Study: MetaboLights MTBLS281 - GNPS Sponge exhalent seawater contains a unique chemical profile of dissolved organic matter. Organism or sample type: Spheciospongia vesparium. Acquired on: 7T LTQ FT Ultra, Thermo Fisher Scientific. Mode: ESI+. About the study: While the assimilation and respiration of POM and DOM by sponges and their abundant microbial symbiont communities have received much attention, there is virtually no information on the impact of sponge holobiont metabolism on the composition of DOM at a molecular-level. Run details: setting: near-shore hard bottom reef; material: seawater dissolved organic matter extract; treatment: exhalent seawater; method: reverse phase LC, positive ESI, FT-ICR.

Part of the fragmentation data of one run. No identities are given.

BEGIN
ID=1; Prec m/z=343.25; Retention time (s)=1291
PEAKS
325.1139   100
307.2212   25
326.1206   24
310.9196   14
299.2534   10
239.1007   8
240.1652   6
283.2341   6
265.1894   6
174.8906   5
END

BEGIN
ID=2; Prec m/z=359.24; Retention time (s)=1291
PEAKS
341.1314   100
322.9425   20
315.1744   19
313.3692   10
233.1869   9
278.2147   8
232.1078   8
285.1535   7
317.1683   7
230.9910   7
END

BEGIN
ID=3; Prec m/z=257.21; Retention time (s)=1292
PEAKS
239.0458   100
221.0893   10
229.0321   7
240.0805   6
211.0816   5
215.0805   5
242.1599   3
END

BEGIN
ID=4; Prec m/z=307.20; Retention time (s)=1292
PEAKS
289.0747   100
261.0909   19
265.1975   11
275.1284   10
279.0518   8
218.9800   8
271.2357   8
289.9499   8
249.0990   6
215.1808   5
END

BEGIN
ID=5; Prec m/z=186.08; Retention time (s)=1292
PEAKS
168.0013   100
144.1291   31
125.9619   28
130.0939   6
142.1402   5
59.9077   5
158.1676   5
127.0995   4
156.1375   3
END

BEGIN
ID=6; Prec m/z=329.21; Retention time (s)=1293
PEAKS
311.1321   100
293.1803   18
283.1591   14
129.0618   13
301.2208   11
284.1846   7
255.0200   7
183.0010   7
287.1485   6
267.1431   5
END

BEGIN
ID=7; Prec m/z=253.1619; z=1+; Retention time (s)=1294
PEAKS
197.0693   100
203.1721   49
235.0659   29
204.1272   12
149.0383   10
163.1930   10
177.1698   9
183.0105   8
147.0235   7
121.0685   5
END

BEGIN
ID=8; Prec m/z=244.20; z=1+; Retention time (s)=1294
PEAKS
226.0396   100
207.9716   26
227.1535   10
200.1263   7
202.1439   6
216.0367   4
184.0137   4
211.9818   3
198.1186   3
END

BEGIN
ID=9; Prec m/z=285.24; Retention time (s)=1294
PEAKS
267.1047   100
249.2274   24
285.2429   12
225.0836   9
239.1830   9
228.9086   6
257.1333   6
223.2285   6
243.0549   6
268.1564   5
END

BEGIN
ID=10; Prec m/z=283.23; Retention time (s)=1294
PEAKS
265.1347   100
196.9470   25
247.2444   17
237.1423   14
241.0783   14
283.2280   11
251.1365   9
255.2636   8
222.9400   6
227.0882   5
END

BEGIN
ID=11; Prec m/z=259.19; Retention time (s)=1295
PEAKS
146.9342   100
241.1110   79
128.9077   42
231.0910   10
213.1013   10
242.1427   5
184.9726   5
223.1927   4
217.1401   4
199.2198   4
END

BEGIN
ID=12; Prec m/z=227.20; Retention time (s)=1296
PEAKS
209.0671   100
191.1441   45
108.9990   37
94.9226   28
135.0061   25
149.1533   16
184.9283   15
121.1220   13
80.9081   13
167.8928   11
END

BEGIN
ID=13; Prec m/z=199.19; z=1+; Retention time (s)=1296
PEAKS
180.9805   100
157.0023   51
171.1685   22
181.8714   21
153.1512   20
82.0276   18
139.0309   16
163.1689   16
156.1675   12
98.0036   11
END

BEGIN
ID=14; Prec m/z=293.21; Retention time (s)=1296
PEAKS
275.0929   100
257.1143   12
247.2208   12
219.1354   10
265.2320   6
220.1625   6
260.9798   6
229.2168   5
249.0349   5
223.0906   4
END

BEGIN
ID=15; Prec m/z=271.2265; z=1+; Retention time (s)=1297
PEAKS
253.1085   100
235.1001   31
239.1088   30
225.1050   12
211.1647   9
229.0865   7
215.1671   7
254.1814   7
243.2162   6
183.0605   5
END

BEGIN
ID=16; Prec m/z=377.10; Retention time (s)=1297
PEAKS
359.1098   100
249.1898   73
231.1585   25
213.1195   17
341.1531   13
358.1906   13
331.1088   11
317.2586   8
345.2094   6
319.1443   5
END

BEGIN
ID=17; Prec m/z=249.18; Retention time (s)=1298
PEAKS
231.1275   100
213.1341   30
203.2080   25
189.0428   21
135.0724   17
193.1773   14
147.0338   12
175.1078   9
207.1746   9
133.0638   8
END

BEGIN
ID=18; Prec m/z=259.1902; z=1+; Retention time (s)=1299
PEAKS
241.9680   100
146.9291   76
147.9260   74
129.9029   28
128.9438   26
200.0176   13
216.1185   12
215.0251   11
218.7509   9
232.0458   8
END

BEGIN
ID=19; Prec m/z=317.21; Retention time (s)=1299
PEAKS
299.0780   100
271.1686   30
281.1546   13
149.0695   12
253.1045   8
243.1195   7
247.2256   5
257.1652   5
189.1176   4
235.2271   4
END

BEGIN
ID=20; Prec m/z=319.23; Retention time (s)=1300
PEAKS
301.0289   100
273.0657   20
283.1964   11
227.1471   8
291.0730   7
245.0655   6
276.9072   6
259.1849   5
274.9668   4
221.0369   4
END

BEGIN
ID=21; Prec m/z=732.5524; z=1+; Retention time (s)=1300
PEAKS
714.3179   100
696.4061   46
697.1895   38
353.0212   29
405.3078   28
651.2146   25
678.3265   23
670.1758   21
715.0748   18
655.9150   17
END

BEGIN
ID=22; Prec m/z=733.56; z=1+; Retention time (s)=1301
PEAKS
715.2209   100
660.9839   37
677.9906   34
679.2952   27
489.0872   23
371.1832   19
606.2521   19
716.1838   16
551.1339   15
291.2576   15
END

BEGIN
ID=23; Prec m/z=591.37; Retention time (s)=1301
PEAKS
419.2317   100
573.1179   41
420.3812   15
531.3500   14
463.2858   11
559.7339   10
558.8630   10
520.4807   10
547.3991   10
503.4345   9
END

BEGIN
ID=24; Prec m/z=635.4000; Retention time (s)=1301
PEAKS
463.1847   100
617.2148   41
599.4574   10
598.8865   8
597.3197   8
357.2215   8
575.2584   6
618.0125   6
455.2181   6
545.2091   6
END

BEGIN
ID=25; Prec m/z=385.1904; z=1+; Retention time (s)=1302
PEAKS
366.9019   100
348.9945   86
277.1850   41
331.1408   23
313.0395   23
367.4460   9
385.1849   8
321.1823   5
339.1667   5
259.3076   3
END

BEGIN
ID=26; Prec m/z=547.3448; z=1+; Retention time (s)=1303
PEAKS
375.1957   100
511.2322   41
529.2485   23
503.2861   18
517.0883   13
485.2783   11
376.0601   11
349.0670   9
486.8430   8
530.1838   8
END

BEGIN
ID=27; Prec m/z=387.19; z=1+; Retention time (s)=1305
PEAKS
369.0293   100
351.0121   73
277.2046   23
313.2093   7
315.2217   6
288.9479   6
327.0357   5
247.0974   5
331.2288   4
344.9164   4
END

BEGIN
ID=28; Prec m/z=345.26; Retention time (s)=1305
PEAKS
327.0883   100
309.2177   82
217.1544   75
218.1843   7
291.2549   5
197.1244   5
301.2710   5
299.1024   4
225.0382   3
END

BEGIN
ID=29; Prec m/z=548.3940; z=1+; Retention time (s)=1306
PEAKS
530.2856   100
531.2306   89
375.4196   79
467.0858   45
503.2790   45
485.1540   45
376.0455   38
449.4469   37
529.6548   29
486.3453   25
END

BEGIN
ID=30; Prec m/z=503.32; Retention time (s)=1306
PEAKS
485.1465   100
331.2037   80
375.1702   27
459.1368   22
443.4234   18
467.0221   15
441.3411   14
317.1276   11
486.1730   10
415.3962   10
END

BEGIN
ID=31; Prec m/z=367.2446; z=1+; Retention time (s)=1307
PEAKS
349.0641   100
331.1563   17
321.1774   16
350.0382   10
348.1870   8
334.8680   6
307.2859   5
323.9274   5
339.1893   5
269.2917   5
END

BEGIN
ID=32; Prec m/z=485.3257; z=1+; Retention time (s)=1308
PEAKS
467.2017   100
449.1115   33
439.1777   16
358.1683   16
421.1265   10
468.2025   9
357.1430   8
260.9841   8
441.3638   8
431.1909   7
END

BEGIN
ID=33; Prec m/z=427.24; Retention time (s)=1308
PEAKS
409.1362   100
391.2201   39
268.9803   19
367.2619   18
381.1992   18
383.2959   15
365.1439   14
300.2161   12
381.8187   9
291.3163   9
END

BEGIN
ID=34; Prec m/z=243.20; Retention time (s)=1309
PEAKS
225.0634   100
207.1580   21
225.9429   18
196.9470   8
183.0400   6
215.1227   6
199.9588   6
173.1635   5
164.9972   5
157.0321   4
END

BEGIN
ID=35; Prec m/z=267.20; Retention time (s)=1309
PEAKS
249.0612   100
211.0048   29
231.0811   12
239.1919   8
235.1048   8
221.0176   6
250.0006   5
207.1322   5
209.0677   4
179.2186   4
END

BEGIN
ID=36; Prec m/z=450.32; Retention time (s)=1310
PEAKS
432.1958   100
433.1171   45
404.8522   38
323.2462   24
414.2721   14
406.1826   13
401.2625   12
251.1973   12
391.1816   12
335.2018   11
END

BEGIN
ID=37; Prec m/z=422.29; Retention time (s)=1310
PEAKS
405.1577   100
387.2162   90
404.2329   37
368.9121   8
378.2056   5
248.1488   5
384.1444   4
249.0977   4
362.9601   3
END

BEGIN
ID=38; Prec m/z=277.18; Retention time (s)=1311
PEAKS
220.9691   100
259.0783   47
235.0555   11
230.9451   7
249.2231   5
217.1850   5
165.0490   4
241.1623   4
189.0111   4
171.1340   4
END

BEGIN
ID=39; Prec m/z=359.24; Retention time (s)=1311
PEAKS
341.1374   100
323.1731   16
313.0378   15
299.2450   11
327.1396   10
231.1443   9
277.0597   9
317.1717   9
340.2465   7
315.1342   7
END

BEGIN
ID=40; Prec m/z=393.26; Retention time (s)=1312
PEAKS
375.1982   100
347.0229   74
305.2623   46
357.1834   43
265.1602   19
287.2489   14
374.6961   12
351.2309   11
365.2397   11
202.9519   10
END

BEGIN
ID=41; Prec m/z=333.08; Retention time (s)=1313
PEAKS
315.1143   100
314.1741   21
287.0646   20
296.9749   18
305.0435   15
273.0925   10
272.0956   9
269.1324   8
289.2123   8
259.2026   8
END

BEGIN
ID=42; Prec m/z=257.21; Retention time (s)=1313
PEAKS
238.9878   100
229.2086   9
215.0449   8
240.0199   7
197.1803   7
213.0155   4
201.1149   4
203.2302   4
161.0822   4
154.9876   3
END

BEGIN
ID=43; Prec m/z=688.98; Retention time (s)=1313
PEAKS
671.1887   100
670.1521   35
645.4843   33
609.3834   28
626.7341   27
561.1991   25
652.3116   25
607.2309   16
598.1112   16
565.4160   15
END

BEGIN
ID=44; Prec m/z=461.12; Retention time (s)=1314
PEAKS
443.1416   100
442.2224   47
333.1142   17
415.3107   16
444.1372   14
397.0767   13
399.2903   13
403.2303   11
416.2375   9
417.1833   9
END

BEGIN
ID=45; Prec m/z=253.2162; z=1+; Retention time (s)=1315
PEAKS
235.1543   100
217.1905   17
197.0900   14
207.0580   10
203.0945   10
146.9843   4
163.1241   4
225.0541   4
137.1229   4
183.0727   3
END

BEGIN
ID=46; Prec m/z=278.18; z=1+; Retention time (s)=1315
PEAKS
222.0932   100
221.0133   48
260.0753   34
219.2595   8
236.2331   8
261.0944   8
174.0866   7
232.1151   4
234.0511   3
165.9940   3
END

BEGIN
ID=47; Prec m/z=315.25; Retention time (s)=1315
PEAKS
297.0811   100
187.0586   39
279.1208   22
269.0764   21
240.9903   6
287.0768   6
273.1112   5
217.0373   4
259.0869   4
297.9984   4
END

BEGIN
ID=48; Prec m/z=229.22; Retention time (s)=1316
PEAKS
211.0890   100
187.0290   18
201.0412   18
197.1746   11
183.0097   10
173.0709   10
170.1622   9
169.0993   9
185.1252   7
212.1631   7
END

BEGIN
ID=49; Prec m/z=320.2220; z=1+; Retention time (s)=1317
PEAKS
302.1469   100
188.0309   34
206.2123   20
157.1221   5
274.2048   5
245.1675   4
232.0514   4
303.1611   4
230.1507   3
284.2125   3
END

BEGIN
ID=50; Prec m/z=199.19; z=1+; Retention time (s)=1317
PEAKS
181.0099   100
157.1568   45
171.1695   35
153.0053   29
182.1565   24
138.9034   20
69.9323   18
97.1121   16
122.0853   15
96.1096   13
END

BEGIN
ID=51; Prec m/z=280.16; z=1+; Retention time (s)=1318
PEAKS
167.9654   100
166.9418   94
148.9426   38
149.9344   35
262.1670   17
252.2718   4
113.0346   3
END

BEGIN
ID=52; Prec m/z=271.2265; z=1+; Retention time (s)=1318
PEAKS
253.0720   100
254.0796   31
235.2024   23
225.1126   17
243.2505   17
229.1406   11
236.2203   9
256.1437   8
211.1872   6
239.1782   6
END

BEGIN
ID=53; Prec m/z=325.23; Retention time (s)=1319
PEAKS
307.0906   100
269.0651   92
268.0789   27
308.1775   12
265.1938   11
289.1850   8
297.1517   8
279.2915   6
293.2357   4
183.0519   4
END

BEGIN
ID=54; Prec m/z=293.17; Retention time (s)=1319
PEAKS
275.0723   100
219.0658   24
236.9547   16
257.1616   14
247.1245   9
265.1968   8
276.1292   6
220.1702   6
233.2890   4
251.0506   4
END

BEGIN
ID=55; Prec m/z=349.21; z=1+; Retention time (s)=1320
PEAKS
331.0353   100
295.1677   19
313.1832   12
277.2007   11
END

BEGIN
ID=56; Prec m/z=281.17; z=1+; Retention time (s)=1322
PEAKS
168.9649   100
263.1383   80
167.9906   60
166.9599   41
249.1830   27
151.0276   26
148.9231   17
150.1011   17
179.1661   15
245.1664   14
END

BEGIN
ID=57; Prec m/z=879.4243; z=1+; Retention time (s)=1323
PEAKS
816.9960   100
427.1187   91
473.9341   81
400.8126   62
336.1167   49
449.0308   48
322.7290   32
641.2136   28
543.9672   27
465.4417   26
END

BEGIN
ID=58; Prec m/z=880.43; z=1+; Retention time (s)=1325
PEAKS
821.9161   100
849.6129   78
861.7586   70
684.4024   69
555.1429   64
600.7888   62
816.4863   58
842.8871   55
819.5584   54
863.3307   44
END

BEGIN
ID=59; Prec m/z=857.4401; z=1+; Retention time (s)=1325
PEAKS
839.3921   100
579.3605   80
835.7216   55
838.3033   54
322.9714   44
578.8397   40
621.1764   40
722.2787   31
640.1039   31
812.8959   30
END

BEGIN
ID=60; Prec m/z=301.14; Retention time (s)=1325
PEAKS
170.8880   100
188.8860   95
283.1624   86
265.1278   32
255.1617   26
241.1331   18
219.0202   13
273.1795   13
237.0441   13
173.0416   11
END

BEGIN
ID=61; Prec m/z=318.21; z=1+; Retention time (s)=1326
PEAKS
272.2231   100
176.1044   15
300.0922   14
175.0662   12
150.1199   12
149.0758   12
254.0814   7
190.0957   6
271.1129   5
202.0509   4
END

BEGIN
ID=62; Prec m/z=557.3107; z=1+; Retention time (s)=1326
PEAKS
539.1849   100
521.1154   59
429.0613   32
513.4808   23
538.5065   17
497.1771   16
361.0129   14
539.9303   13
453.2310   12
487.1609   12
END

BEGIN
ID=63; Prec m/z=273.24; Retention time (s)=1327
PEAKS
255.1401   100
237.1399   17
213.0719   16
227.2294   15
245.1428   15
256.1128   12
231.0740   10
214.0788   10
235.2655   8
230.1569   8
END

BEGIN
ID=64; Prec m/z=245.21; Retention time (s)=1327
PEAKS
198.9894   100
227.0179   57
181.1356   16
217.1919   11
203.0955   11
189.0008   10
228.0813   7
158.9870   6
137.8887   4
183.1223   3
END

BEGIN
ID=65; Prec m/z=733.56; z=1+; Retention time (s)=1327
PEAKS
715.2816   100
715.9429   87
716.4616   78
433.2371   76
697.2867   71
711.5987   71
558.8242   60
546.1628   59
423.9735   56
628.0547   52
END

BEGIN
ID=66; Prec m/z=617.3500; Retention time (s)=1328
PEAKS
339.2796   100
599.3232   84
301.1954   65
573.2847   25
581.1890   18
449.4214   17
574.0433   16
235.1747   16
563.1128   12
416.2256   11
END

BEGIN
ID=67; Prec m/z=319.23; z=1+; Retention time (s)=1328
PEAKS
301.0646   100
273.1992   60
283.1431   16
255.0863   14
149.0555   13
271.1194   12
176.1589   9
150.8981   8
291.0586   7
177.0639   7
END

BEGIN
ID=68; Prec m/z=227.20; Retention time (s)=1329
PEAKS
181.0335   100
163.1092   40
209.2187   20
199.1138   6
191.1147   4
171.1285   4
185.0328   3
END

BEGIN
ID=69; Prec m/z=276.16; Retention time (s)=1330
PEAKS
202.0920   100
220.0678   99
145.9383   24
188.0458   21
159.9784   12
258.1441   10
261.0598   9
203.0423   5
221.0378   4
259.1528   4
END

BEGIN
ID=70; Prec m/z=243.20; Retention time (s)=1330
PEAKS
225.0583   100
207.0750   26
197.1458   9
215.1625   8
183.0519   8
201.1699   6
200.1483   5
211.1341   4
198.0959   4
END

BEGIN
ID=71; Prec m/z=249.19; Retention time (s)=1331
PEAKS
231.1093   100
233.2396   54
213.2394   24
189.0506   22
193.0721   15
203.1658   14
231.9997   11
147.0917   10
205.0526   10
135.0383   10
END

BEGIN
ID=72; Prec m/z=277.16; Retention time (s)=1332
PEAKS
221.0434   100
203.1068   100
259.0714   83
202.0644   46
235.1295   39
220.0704   35
189.0648   21
230.9973   19
147.0241   16
145.9581   15
END

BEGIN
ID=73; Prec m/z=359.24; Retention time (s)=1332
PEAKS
341.0446   100
313.3405   16
299.2636   14
323.0746   13
315.1507   12
331.2894   11
342.2821   9
317.0293   7
215.0105   6
231.2468   5
END

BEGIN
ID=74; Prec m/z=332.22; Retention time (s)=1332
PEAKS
276.1107   100
314.1970   33
268.1939   24
286.1280   15
297.3203   10
258.2079   7
315.0962   4
287.2708   4
251.1237   4
296.1987   3
END

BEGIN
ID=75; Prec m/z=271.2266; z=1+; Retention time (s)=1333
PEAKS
89.9534   100
254.0837   70
236.0589   34
218.1456   12
212.0341   11
230.0104   8
216.1706   8
254.9414   7
244.1526   4
198.1463   3
END

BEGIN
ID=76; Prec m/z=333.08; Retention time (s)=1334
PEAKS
315.1108   100
276.1181   86
314.2011   75
268.1224   60
277.1519   46
297.2378   40
269.1226   23
287.0742   21
258.0926   21
286.1511   20
END

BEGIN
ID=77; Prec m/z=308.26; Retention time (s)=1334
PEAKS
179.0892   100
290.1328   49
291.2485   34
130.0815   32
262.1948   10
263.1325   6
276.1916   6
249.1826   5
265.1449   5
207.8885   4
END

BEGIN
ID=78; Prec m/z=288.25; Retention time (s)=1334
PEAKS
271.0213   100
253.0385   92
270.1735   33
246.2880   8
228.1130   8
243.2368   7
260.1436   6
244.2367   5
225.0773   4
252.0062   3
END

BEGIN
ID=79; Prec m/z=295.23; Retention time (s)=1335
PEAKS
277.0619   100
149.0551   69
259.2219   20
267.0655   14
248.9617   12
253.0835   8
278.1459   7
221.2644   7
236.9898   6
241.1093   6
END

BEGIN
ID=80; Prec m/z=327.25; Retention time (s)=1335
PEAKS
309.0855   100
281.1539   12
295.0856   8
253.2318   8
201.1919   7
290.9704   7
310.0334   7
227.0559   6
282.2379   6
237.1146   5
END

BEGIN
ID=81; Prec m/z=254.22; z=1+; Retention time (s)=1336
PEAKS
236.1098   100
212.1288   7
208.1831   6
198.0765   6
222.1129   5
184.1575   5
169.2210   4
226.0312   4
194.1922   4
210.1850   3
END

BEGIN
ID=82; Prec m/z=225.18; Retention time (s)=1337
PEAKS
207.1081   100
189.1654   15
165.0176   14
197.1342   13
178.9945   8
203.8072   6
111.0370   5
165.8737   5
163.1124   5
140.8963   5
END

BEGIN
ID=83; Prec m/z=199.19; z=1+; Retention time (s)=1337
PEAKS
181.0244   100
157.1076   21
170.9897   21
153.1146   13
138.9612   11
163.1298   8
68.9706   8
182.0311   6
122.0653   6
84.1043   6
END

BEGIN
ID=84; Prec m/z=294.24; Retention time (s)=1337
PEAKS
276.1796   100
277.1476   33
252.2561   29
248.1435   18
250.1918   16
251.2616   11
278.9319   10
249.1946   9
252.9985   9
236.1459   7
END

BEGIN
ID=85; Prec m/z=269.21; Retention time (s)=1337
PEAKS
251.1333   100
233.1272   11
227.0461   6
241.1500   6
186.9789   5
213.1950   5
205.1641   5
237.0804   4
155.0678   4
223.0705   4
END

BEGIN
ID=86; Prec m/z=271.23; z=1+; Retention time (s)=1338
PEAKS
253.0853   100
235.1989   89
217.1108   14
197.0313   6
183.1160   5
169.0502   5
157.0874   4
193.1185   4
END

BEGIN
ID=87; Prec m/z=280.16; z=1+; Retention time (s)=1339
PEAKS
168.0002   100
262.1645   71
166.9447   71
149.0685   27
263.1885   27
150.0111   19
252.1775   11
221.2097   9
221.9531   5
248.0703   5
END

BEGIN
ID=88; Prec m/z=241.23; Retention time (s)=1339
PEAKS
223.0915   100
199.1624   24
195.0385   18
185.0910   15
205.0500   14
213.0270   14
164.9864   11
197.1242   10
181.0968   8
223.9921   7
END

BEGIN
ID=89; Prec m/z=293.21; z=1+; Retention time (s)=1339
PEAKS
275.0752   100
251.1387   40
250.1973   31
220.2323   22
247.1687   15
219.1088   13
278.1132   13
276.1729   11
265.1428   9
233.1633   9
END

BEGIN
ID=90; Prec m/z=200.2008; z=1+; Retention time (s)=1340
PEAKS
87.9859   100
102.0425   69
88.9244   56
103.0522   51
115.9900   34
183.0459   28
117.0404   25
159.0342   19
145.0905   19
173.0143   19
END

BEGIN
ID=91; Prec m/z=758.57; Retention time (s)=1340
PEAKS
740.1678   100
741.0977   91
678.5695   28
660.5757   26
721.6511   21
676.2822   19
228.1986   18
631.2332   16
701.2405   15
613.3945   14
END

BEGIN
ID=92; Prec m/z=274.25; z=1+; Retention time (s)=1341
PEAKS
256.0465   100
257.0552   32
214.1340   30
228.1172   27
246.1163   26
89.9405   24
196.0370   15
229.0985   11
230.1304   10
245.0519   9
END

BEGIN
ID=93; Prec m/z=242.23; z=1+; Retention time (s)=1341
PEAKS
224.0856   100
200.0995   24
225.1671   23
214.1332   22
196.9964   12
215.0791   11
186.2085   11
110.8686   6
201.2544   6
172.2221   6
END

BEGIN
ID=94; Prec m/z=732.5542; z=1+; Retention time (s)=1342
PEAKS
323.2000   100
696.7470   98
715.4111   96
692.5547   80
584.1504   72
592.1651   63
669.4097   62
239.2446   60
581.8074   58
670.3043   56
END

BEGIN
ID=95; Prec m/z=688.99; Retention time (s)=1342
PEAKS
670.4156   100
671.1931   99
643.1932   52
489.1060   46
561.4290   39
644.0691   38
645.0255   38
447.2973   37
490.1762   32
624.1726   26
END

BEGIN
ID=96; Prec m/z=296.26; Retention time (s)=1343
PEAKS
278.0941   100
279.2297   48
260.1673   23
150.1274   21
240.1579   17
149.1384   15
254.2399   13
281.1261   13
255.1771   12
225.0224   9
END

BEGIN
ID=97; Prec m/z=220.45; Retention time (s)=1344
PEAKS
202.0934   100
202.9937   53
193.1119   40
204.0736   39
192.1505   38
179.0963   35
178.0865   30
136.0458   29
175.0800   20
164.2037   20
END

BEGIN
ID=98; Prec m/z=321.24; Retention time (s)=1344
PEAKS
303.1985   100
285.1217   14
274.9296   11
293.1265   8
257.2227   6
260.9991   6
262.0916   5
289.0870   4
271.1048   3
177.0352   3
END

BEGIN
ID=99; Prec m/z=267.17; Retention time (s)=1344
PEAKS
210.8765   100
249.0335   76
98.8522   22
154.9359   17
231.1702   15
239.1775   9
207.0346   7
235.1113   6
225.0594   6
137.0258   5
END

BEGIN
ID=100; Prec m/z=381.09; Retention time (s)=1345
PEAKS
363.0038   100
345.1555   19
362.2618   19
335.3285   14
309.1078   8
339.2388   8
253.1512   7
254.2087   7
323.2793   6
334.8015   6
END

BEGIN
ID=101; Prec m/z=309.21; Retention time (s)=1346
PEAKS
291.0905   100
253.1128   14
273.2546   8
292.2192   8
277.0661   8
263.2285   7
249.2147   6
267.0779   4
223.1584   4
247.2541   4
END

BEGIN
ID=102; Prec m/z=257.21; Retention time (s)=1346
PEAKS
239.1539   100
221.0894   32
215.1169   12
197.1647   12
240.0517   11
211.0657   10
229.2022   8
201.1983   6
242.2811   5
203.1497   5
END

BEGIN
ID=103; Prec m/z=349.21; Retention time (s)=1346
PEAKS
331.1505   100
295.1762   15
303.0691   15
289.0908   10
313.0175   8
293.0320   5
332.1345   5
330.1867   5
305.1864   4
275.2653   3
END

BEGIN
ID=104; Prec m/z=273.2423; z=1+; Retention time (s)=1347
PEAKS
255.0526   100
230.9669   7
245.1416   6
237.0766   5
227.1176   5
199.0333   4
216.9641   4
END

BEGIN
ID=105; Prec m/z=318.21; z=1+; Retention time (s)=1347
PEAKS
272.1986   100
300.0887   55
254.0986   17
244.2723   14
216.0253   14
262.1552   13
212.1724   8
215.2040   6
271.2542   6
197.9819   5
END

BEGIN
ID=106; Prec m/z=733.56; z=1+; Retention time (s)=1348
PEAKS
715.4117   100
713.5758   92
671.6366   62
661.3796   60
716.1055   60
688.1650   59
714.9009   52
605.2646   48
613.4020   41
422.2926   38
END

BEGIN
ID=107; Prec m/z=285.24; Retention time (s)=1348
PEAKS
267.0685   100
249.1819   12
241.1288   10
243.1730   7
257.1196   7
227.1037   5
225.1384   4
268.2661   4
187.1808   4
239.2590   4
END

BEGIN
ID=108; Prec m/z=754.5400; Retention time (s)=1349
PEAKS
571.6450   100
695.5289   94
736.2640   63
718.2426   53
726.3024   40
627.2679   28
711.6361   24
500.0640   20
437.6750   20
674.4481   18
END

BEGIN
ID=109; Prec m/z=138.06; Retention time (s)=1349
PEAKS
95.8755   100
110.0211   32
120.0203   18
121.0668   15
94.8587   15
111.0608   6
80.9383   4
54.9663   4
109.0000   3
END

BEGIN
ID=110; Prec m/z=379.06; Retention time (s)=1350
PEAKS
361.0732   100
360.2049   34
343.1292   23
235.1073   22
333.1060   17
252.2506   17
335.1999   9
315.0799   8
319.0392   7
336.2403   7
END

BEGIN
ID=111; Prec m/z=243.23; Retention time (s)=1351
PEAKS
225.0664   100
187.1998   8
228.1346   8
165.1106   8
196.9420   7
200.9734   6
173.0932   6
189.2227   5
122.9501   5
225.9590   5
END

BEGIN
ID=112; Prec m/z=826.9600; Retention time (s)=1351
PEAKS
773.3246   100
809.1693   83
487.8242   75
315.1358   62
780.3632   59
741.7657   55
808.3122   47
759.0659   47
489.2397   39
234.9492   29
END

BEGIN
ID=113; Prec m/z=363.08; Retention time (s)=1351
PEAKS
345.0918   100
344.0692   35
327.1130   17
319.1762   15
317.1945   15
217.1216   15
218.2285   12
167.1760   12
235.2515   10
139.0431   9
END

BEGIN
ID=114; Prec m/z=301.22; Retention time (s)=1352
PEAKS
283.1159   100
265.0763   13
219.2791   12
255.1506   11
245.1083   9
259.1263   9
273.2593   7
223.1479   5
241.0910   5
227.1567   5
END

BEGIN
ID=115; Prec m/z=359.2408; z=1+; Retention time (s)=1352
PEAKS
341.1488   100
313.0838   20
315.1629   14
331.1390   10
299.1754   9
337.3547   9
301.2252   9
314.0920   9
295.0835   7
288.1351   6
END

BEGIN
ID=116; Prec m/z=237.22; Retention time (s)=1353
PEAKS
219.1578   100
191.0066   18
176.9403   14
209.2039   12
149.0096   9
123.0881   7
178.0220   7
135.0628   7
179.1183   5
83.1114   5
END

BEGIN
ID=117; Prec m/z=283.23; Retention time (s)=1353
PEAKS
265.1425   100
247.0821   22
239.0530   18
224.9617   14
251.1468   11
266.0815   10
255.2681   10
241.0647   8
237.1503   8
223.0795   7
END

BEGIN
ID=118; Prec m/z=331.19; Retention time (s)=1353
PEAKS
313.0997   100
285.2356   19
295.2540   13
277.1420   11
287.0545   10
314.0831   10
303.3132   9
271.1421   8
299.3576   7
298.8557   5
END
